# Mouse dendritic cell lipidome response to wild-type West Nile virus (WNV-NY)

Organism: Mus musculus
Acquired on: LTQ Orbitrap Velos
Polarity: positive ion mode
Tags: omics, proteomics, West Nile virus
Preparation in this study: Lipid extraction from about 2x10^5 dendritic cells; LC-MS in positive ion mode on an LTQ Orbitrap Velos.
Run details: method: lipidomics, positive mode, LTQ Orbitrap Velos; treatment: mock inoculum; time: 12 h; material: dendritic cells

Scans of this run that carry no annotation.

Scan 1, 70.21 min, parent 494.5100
368.3200|7
404.4718|8
420.4566|21
422.4411|12
439.3801|46
440.4842|100
441.3272|4
449.4261|8
476.4120|8
494.5129|63

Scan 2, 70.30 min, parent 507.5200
415.4784|4
417.4698|3
433.4651|19
435.3864|8
453.4221|100
454.1990|4
462.3697|3
489.4549|5

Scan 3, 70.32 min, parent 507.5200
417.4230|4
433.4558|21
435.4652|6
453.5143|100
489.4898|5

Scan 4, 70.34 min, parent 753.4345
339.9902|27
361.3391|38
379.4032|100
393.3206|8
612.4957|8
616.5713|7
629.5402|7
734.9194|15
735.6965|39
736.5269|38

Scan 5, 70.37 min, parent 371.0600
116.9690|14
159.0162|3
195.0377|100
268.9519|8
310.9991|10
329.0098|14
353.0467|5
371.0573|8

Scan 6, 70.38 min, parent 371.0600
195.0316|25
259.1277|6
268.9933|3
294.9707|11
310.9667|10
329.0015|100
353.0773|17
355.0666|6

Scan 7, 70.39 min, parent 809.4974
184.0597|8
340.0340|13
395.4250|4
417.4746|45
435.4245|100
749.7323|7
750.6486|12
790.8524|3
791.8312|13
792.5939|18

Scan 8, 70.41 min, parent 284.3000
170.1762|4
172.1951|5
228.2907|6
247.2977|7
248.2550|24
249.2639|49
256.2493|13
266.2612|48
267.2737|78
284.2961|100

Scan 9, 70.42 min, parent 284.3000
112.1066|3
158.2079|14
171.2120|3
178.1269|4
227.2594|6
248.2669|19
266.2900|31
267.2874|100

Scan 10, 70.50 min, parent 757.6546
195.0084|12
281.0815|19
473.4230|9
503.1539|20
505.3328|11
627.6265|10
699.0104|20
699.7378|100
738.9069|10
739.8960|78

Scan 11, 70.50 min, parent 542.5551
101.0604|71
134.1512|55
176.0044|62
226.1259|58
243.0195|86
271.0491|100
374.8505|61
411.8439|60
441.8766|57
524.5273|98

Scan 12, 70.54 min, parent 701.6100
97.1020|7
105.0013|100
106.0048|15
106.9971|55
111.1176|4

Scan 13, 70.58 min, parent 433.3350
85.0805|12
127.0923|23
141.1465|18
275.0861|32
289.1367|31
293.2079|11
320.9557|30
322.9532|25
377.1100|14
415.4763|100

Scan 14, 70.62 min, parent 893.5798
184.0885|5
195.0767|7
340.0197|10
501.5672|63
519.5394|100
699.7140|4
835.7649|3
875.8446|12
876.6313|8

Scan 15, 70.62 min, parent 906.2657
149.0459|58
221.0857|64
225.0445|43
239.0964|49
285.0111|34
299.0637|65
341.0198|38
355.0722|100
359.0304|99
429.0920|42

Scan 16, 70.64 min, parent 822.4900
184.0747|100
479.4879|4
523.4768|10
549.4921|33
551.5074|16
577.5193|9

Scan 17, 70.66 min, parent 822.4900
423.4888|56
437.4430|52
465.4438|35
521.6000|38
523.5537|37
549.5277|100
551.6329|72
577.6162|37
804.7816|35
805.7654|83

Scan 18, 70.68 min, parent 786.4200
183.9770|100
364.2491|13
390.2804|7
392.2724|15
423.4030|5
448.4568|10
534.3489|5
726.2570|9
767.8026|19
768.7471|21

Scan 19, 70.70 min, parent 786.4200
184.0143|100
364.2772|12
390.4403|5
392.3281|21
395.4437|10
448.4013|6
533.4935|5
767.8491|15
768.7731|28
769.7262|11

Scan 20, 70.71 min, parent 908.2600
340.9912|32
341.9962|13
342.9851|17
355.0551|47
356.0844|22
357.0668|31
429.0632|100
430.0869|55
431.0618|94
891.1858|19

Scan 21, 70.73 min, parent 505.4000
97.1020|62
108.0455|100
108.9834|41
109.1022|59
111.1181|52
125.9001|44
127.9614|37
317.6907|44
354.0414|43
358.7768|46

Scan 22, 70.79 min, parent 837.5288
423.3790|25
445.5382|56
451.4484|26
463.5123|100
538.5557|21
563.5940|30
777.6678|52
778.6935|24
819.8578|30
820.8307|37

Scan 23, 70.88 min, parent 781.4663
340.0076|18
389.4113|45
407.3993|100
763.6407|9
764.4415|26

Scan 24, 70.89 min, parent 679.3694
328.3202|11
368.3931|12
397.4227|11
423.3781|15
535.4791|10
609.5598|10
619.4450|19
660.8965|40
661.6446|100
662.5807|56

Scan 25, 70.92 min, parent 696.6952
95.0861|3
156.1394|36
297.2809|94
311.2964|6
325.3126|100
412.3817|59
440.4132|70
678.6847|10

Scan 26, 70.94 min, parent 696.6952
255.2398|14
297.2608|49
311.3435|10
325.2713|78
412.3732|100
440.4041|95
451.3838|10
479.4648|14
678.6732|95
679.5279|25

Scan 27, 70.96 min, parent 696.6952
297.2060|50
311.2371|8
325.2483|59
412.3518|72
440.4327|99
451.4940|11
479.4438|27
507.5090|19
678.7260|100
679.4976|29

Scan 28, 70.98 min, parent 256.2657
123.1357|19
139.1444|10
160.0825|8
164.1684|17
180.0648|19
184.1629|8
210.1806|9
224.2760|28
238.2919|66
239.3007|100

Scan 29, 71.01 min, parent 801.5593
183.9893|15
203.1492|7
219.0955|100
504.3272|3
560.1675|5
727.9646|4
728.6351|6
783.0741|7
783.8462|18
784.5898|24

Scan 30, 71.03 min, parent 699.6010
269.3069|5
357.2615|43
375.2595|15
429.3095|100
681.6035|49
682.4651|4

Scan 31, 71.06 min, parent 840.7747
184.0746|78
451.4532|6
479.4886|4
522.2666|7
523.2630|13
551.2983|5
763.5118|34
774.5481|4
775.5485|100
781.5264|4

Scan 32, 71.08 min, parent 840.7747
427.3595|7
451.4287|10
479.5163|8
655.6306|6
763.5769|53
792.6992|9
793.5579|100
805.8484|7
822.8032|13
823.7407|17

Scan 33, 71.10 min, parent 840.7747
451.5129|7
479.5687|8
507.5625|9
763.6809|46
777.7466|7
792.6257|8
793.6182|100
805.7333|7
822.9872|8
823.7875|14

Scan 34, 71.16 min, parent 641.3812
195.0088|100
267.2628|12
283.3410|6
339.9830|6
389.2859|48
407.3596|9
585.3264|8
622.6333|14
623.5977|35
624.4257|33

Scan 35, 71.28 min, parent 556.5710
177.1097|10
283.1655|10
301.2488|9
426.5059|11
479.9380|9
493.4169|12
500.3369|27
512.9933|8
538.4746|42
539.4495|100

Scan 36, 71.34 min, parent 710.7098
241.2525|21
269.3000|15
297.2865|12
311.3788|9
325.2878|8
437.4818|7
493.5965|9
507.6595|31
692.7594|100
693.7157|27

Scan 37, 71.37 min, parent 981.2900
280.9746|100
282.0065|30
340.9375|29
341.9603|15
355.0319|50
356.0157|32
429.0477|90
430.0623|94
503.0774|73
504.1389|72

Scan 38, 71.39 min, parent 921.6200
221.0493|14
222.1650|8
295.0318|11
296.1588|7
340.0059|15
369.0973|8
529.6890|77
547.5533|100
885.8566|12
904.0923|23

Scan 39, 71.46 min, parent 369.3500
135.0595|59
147.0612|59
161.0927|79
189.1450|60
203.1727|59
233.1620|82
243.1759|100
257.2232|66
259.2017|65
287.2557|91

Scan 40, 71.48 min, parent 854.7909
441.3861|34
451.5517|47
479.5854|45
507.5978|37
581.6207|35
777.8090|34
791.7101|31
819.8163|48
836.8779|61
837.7365|100

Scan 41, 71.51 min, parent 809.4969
339.9905|16
417.4425|55
435.4351|100
791.3192|3
791.9343|5
792.5612|14

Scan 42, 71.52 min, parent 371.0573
194.9958|25
259.1357|7
268.9703|4
294.9745|9
310.9536|8
328.3560|4
328.9986|100
353.0440|20
355.1457|5

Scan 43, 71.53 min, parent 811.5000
340.0068|21
342.0822|29
417.4968|75
418.5024|32
419.4531|55
435.4582|100
436.4560|87
437.4562|96
793.5989|28
794.5077|73

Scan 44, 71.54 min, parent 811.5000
340.0466|24
342.0625|16
417.4695|40
418.5034|28
419.5010|42
435.4388|96
436.4668|71
437.4620|100
793.7250|20
794.6128|40

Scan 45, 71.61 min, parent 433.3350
85.0905|39
127.0952|73
141.0839|56
148.9663|24
275.0945|100
289.0679|98
293.1865|24
320.9384|28
377.1551|29
415.3687|38

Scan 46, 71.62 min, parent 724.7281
156.1396|14
325.3124|100
353.3416|5
361.2752|6
440.4126|57
706.7114|5

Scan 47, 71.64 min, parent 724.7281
283.2432|38
311.3003|64
325.3011|66
364.3157|44
423.4556|38
440.4891|69
451.4610|100
479.4796|74
706.8424|85
707.6465|70

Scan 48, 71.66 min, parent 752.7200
353.3516|47
437.4463|29
451.5062|45
465.4043|43
479.4254|34
493.4515|52
507.4653|30
521.5222|47
734.6311|78
735.6533|100

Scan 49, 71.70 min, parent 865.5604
451.4037|19
452.4527|21
466.5357|15
473.5135|75
491.5246|100
566.4768|16
578.5750|19
592.6490|20
847.6979|29
848.6444|27

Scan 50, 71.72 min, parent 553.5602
95.0864|95
179.1550|74
201.9102|100
214.1135|84
280.7357|78
297.9286|75
427.3814|79
452.0437|81
525.1821|69
537.0078|69

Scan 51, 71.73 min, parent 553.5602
535.5636|100
536.6692|10

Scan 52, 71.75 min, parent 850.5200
95.0863|5
109.1020|4
184.0746|28
239.2385|6
265.2546|4
549.4915|7
551.5070|58
577.5231|100
605.5538|5

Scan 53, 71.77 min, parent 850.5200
437.4120|6
451.4669|5
465.4775|8
479.6601|8
549.5999|10
551.5772|72
577.5939|100
579.6132|5
605.6110|5
833.8633|14

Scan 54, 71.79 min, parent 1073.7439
557.2548|7
790.1769|9
883.5907|8
890.6829|8
943.9410|9
961.8252|7
984.8470|8
1043.5621|22
1055.6671|100
1056.5259|28

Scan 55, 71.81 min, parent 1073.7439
535.5704|17
558.5247|24
899.8768|20
920.6818|21
986.0419|16
996.4802|27
1013.9711|16
1043.4348|67
1055.4834|100
1056.3416|58

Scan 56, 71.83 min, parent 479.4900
209.1668|15
219.2262|9
227.1875|21
237.1750|23
255.2103|43
405.4474|18
407.4500|13
425.4514|100
461.3977|20
479.4959|35

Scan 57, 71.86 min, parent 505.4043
191.2061|13
209.2464|16
227.1562|46
235.2306|21
253.2352|21
255.2829|16
263.2978|17
469.5365|11
487.4925|98
488.3172|100

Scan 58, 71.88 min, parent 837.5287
184.0411|5
339.9396|15
445.4628|69
463.4954|100
563.6096|5
777.6727|10
778.7476|6
818.9471|8
819.8928|16
820.6035|15

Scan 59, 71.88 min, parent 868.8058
184.0748|100

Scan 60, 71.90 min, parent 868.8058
184.0137|49
451.5509|59
455.3772|48
507.7160|50
595.5349|26
735.7991|32
791.8790|36
833.8250|27
850.9027|36
851.8694|100

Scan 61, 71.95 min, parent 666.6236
204.0194|4
215.1455|4
271.2096|4
279.1165|7
311.2950|10
335.1799|9
453.1253|6
509.1887|36
565.2511|13
621.3146|100

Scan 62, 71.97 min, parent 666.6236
311.2141|3
621.3302|100
622.4828|8
631.6945|4
648.5696|8
649.6611|10

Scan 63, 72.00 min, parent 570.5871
430.2637|7
431.2375|12
510.4546|10
511.2449|6
514.3826|10
552.5239|34
553.4584|51
554.3187|11
562.0580|7
570.5798|100

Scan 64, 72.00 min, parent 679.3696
184.0726|45
189.1665|55
203.1272|60
217.0053|100
233.1921|65
287.2397|56
394.2412|43
426.4546|47
455.6992|47
549.7319|52

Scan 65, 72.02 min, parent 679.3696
423.3600|28
473.3148|18
607.6261|24
619.4377|40
621.4392|19
623.0092|21
637.1813|17
643.6556|26
661.6249|100
662.6038|67

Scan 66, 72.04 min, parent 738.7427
297.2566|58
325.2909|39
353.4373|26
423.4519|39
451.4706|62
465.5281|33
479.5463|100
507.5428|43
720.7731|40
721.7148|31

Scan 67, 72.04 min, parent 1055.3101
149.0461|65
221.0859|66
225.0447|64
239.0971|44
281.0533|44
285.0128|41
299.0645|75
355.0726|100
359.0313|66
415.0413|42

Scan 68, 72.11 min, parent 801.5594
184.0747|100
219.1760|20

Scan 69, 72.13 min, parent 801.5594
183.9812|11
203.1114|7
219.1254|100
728.3840|9
782.7406|6
783.7877|12
784.5140|30

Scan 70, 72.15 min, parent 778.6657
507.4496|8
535.5549|3
731.7158|4
742.7631|6
743.6260|100
760.6595|11
761.6521|24

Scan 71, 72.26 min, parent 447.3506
85.1068|29
99.0809|21
141.0583|72
148.9513|7
288.0282|6
289.1064|100
307.1452|32

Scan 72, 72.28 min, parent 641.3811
95.0864|43
97.1010|43
109.1012|55
146.8616|38
195.0376|100
283.2673|57
331.1298|40
412.2597|37
489.8877|37
551.9039|46

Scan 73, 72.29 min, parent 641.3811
194.9661|100
267.3230|26
340.0052|9
581.3179|13
585.5908|12
591.7300|12
605.5214|15
622.6765|16
623.6740|75
624.4870|62

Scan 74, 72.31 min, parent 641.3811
195.0951|100
267.2481|24
283.3413|8
367.3971|10
451.5027|13
581.5249|8
584.2524|13
622.9691|22
623.7219|62
624.5066|74

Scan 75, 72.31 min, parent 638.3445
337.0273|6
393.0898|11
394.0931|10
525.1848|12
526.1879|34
581.2473|15
582.2510|100

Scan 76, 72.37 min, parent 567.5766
281.2873|16
282.3125|30
309.2895|15
310.2708|28
311.3775|22
329.3390|14
495.4984|22
511.3334|15
549.4929|100
550.5508|37

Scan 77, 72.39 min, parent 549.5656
457.5227|5
459.5242|4
475.5365|25
477.5378|5
495.5685|100

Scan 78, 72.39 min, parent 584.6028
100.1304|69
112.8398|61
123.1184|68
219.1751|100
269.3148|87
361.8851|67
500.5648|69
541.3325|59
559.1413|61
563.7026|60

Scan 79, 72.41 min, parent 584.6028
219.1529|13
220.2181|9
221.1496|6
512.0054|7
528.5792|10
529.3221|6
549.5128|8
566.5774|46
567.4653|59
584.6082|100

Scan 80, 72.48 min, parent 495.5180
271.2862|52
285.3006|47
299.2713|52
313.3720|46
355.4174|47
369.4574|49
383.4401|55
397.4362|52
439.2432|100
477.5620|75

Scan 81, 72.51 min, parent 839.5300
446.5204|30
447.5030|42
463.4682|73
464.5080|59
465.5182|58
761.6558|42
762.5649|46
791.5848|50
792.5890|100
822.6228|23

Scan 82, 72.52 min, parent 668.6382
283.2468|31
311.2587|28
339.8604|25
369.4075|41
423.5029|24
465.5097|25
479.4958|36
623.4265|100
650.7308|91
651.6086|91

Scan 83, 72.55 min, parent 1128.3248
149.0459|100
167.0565|36
221.0861|69
225.0445|86
239.0968|50
281.0533|44
285.0116|58
299.0642|100
355.0728|52
359.0303|82

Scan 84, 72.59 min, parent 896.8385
455.4442|19
479.5878|15
535.7345|9
551.5353|21
597.5638|24
598.5063|15
599.5966|24
861.7308|12
878.8982|23
879.7743|100

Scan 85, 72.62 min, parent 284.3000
154.1500|4
171.0191|4
172.1567|5
247.2699|6
248.3148|10
249.2937|40
256.3174|7
266.2481|42
267.2679|100
267.9049|3

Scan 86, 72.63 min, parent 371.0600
116.9689|12
195.0375|100
268.9517|7
310.9988|10
329.0096|13
353.0465|4
371.0569|7

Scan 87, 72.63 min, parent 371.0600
147.0901|7
194.9601|25
244.2260|9
259.1927|16
288.2947|8
295.0598|10
310.9843|10
329.0052|100
353.0504|19
355.0953|8

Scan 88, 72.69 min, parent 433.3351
127.0857|72
141.1404|69
275.1053|100
289.2157|95
293.0969|30
307.2341|42
320.9554|67
322.9650|58
377.1951|29
415.4536|48

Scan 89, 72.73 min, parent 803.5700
219.1466|100
220.1600|90
221.1995|27
549.3630|18
709.3413|17
730.4940|16
773.5587|16
785.1158|13
785.8600|47
786.6879|43

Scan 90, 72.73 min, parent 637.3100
393.0891|5
525.1838|18
581.2474|100
637.3091|39

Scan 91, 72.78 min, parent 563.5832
489.5582|26
509.5523|100
510.2084|5

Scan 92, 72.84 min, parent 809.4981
184.0515|18
340.1089|19
417.4667|69
435.3936|100
535.5803|16
537.5856|14
538.5226|21
790.9214|21
791.7086|27
792.5535|50

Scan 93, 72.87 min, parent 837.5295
340.0567|13
445.4921|52
462.6898|5
463.5206|100
819.1968|4
820.0154|10
820.6816|10

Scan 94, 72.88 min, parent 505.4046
283.0222|7
393.4458|9
445.3666|7
451.5259|8
463.3922|7
469.4579|7
478.2700|13
487.4228|92
488.2991|100
496.9044|11

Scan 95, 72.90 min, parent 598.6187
219.2433|15
489.3393|11
525.2615|12
538.9553|24
540.4283|11
542.2656|32
556.7350|11
562.8990|30
580.6133|100
581.5446|86

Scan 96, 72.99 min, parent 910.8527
441.4640|19
493.6964|16
497.3537|19
609.7167|23
659.2629|16
763.7933|18
831.6416|27
850.8809|16
893.0481|100
894.0204|31

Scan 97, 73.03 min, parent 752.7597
283.2253|17
311.2483|15
423.4703|19
451.4991|22
479.4696|42
507.5731|42
535.5752|29
611.5375|13
734.7235|100
735.7583|13

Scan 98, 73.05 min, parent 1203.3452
266.9995|32
281.0610|64
355.0398|56
356.0577|39
429.1495|100
430.1210|31
431.1476|49
503.1314|52
504.1531|43
505.1428|33

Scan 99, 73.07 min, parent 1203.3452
281.0334|50
341.0397|49
355.1246|61
356.1576|34
357.0096|21
429.0648|100
430.2325|42
431.1299|40
503.1272|23
504.2056|26

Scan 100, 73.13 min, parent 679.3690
184.0591|26
357.2448|14
506.8576|13
605.5818|15
630.5315|17
644.2871|12
650.5002|14
660.8262|18
661.5923|100
662.7031|75
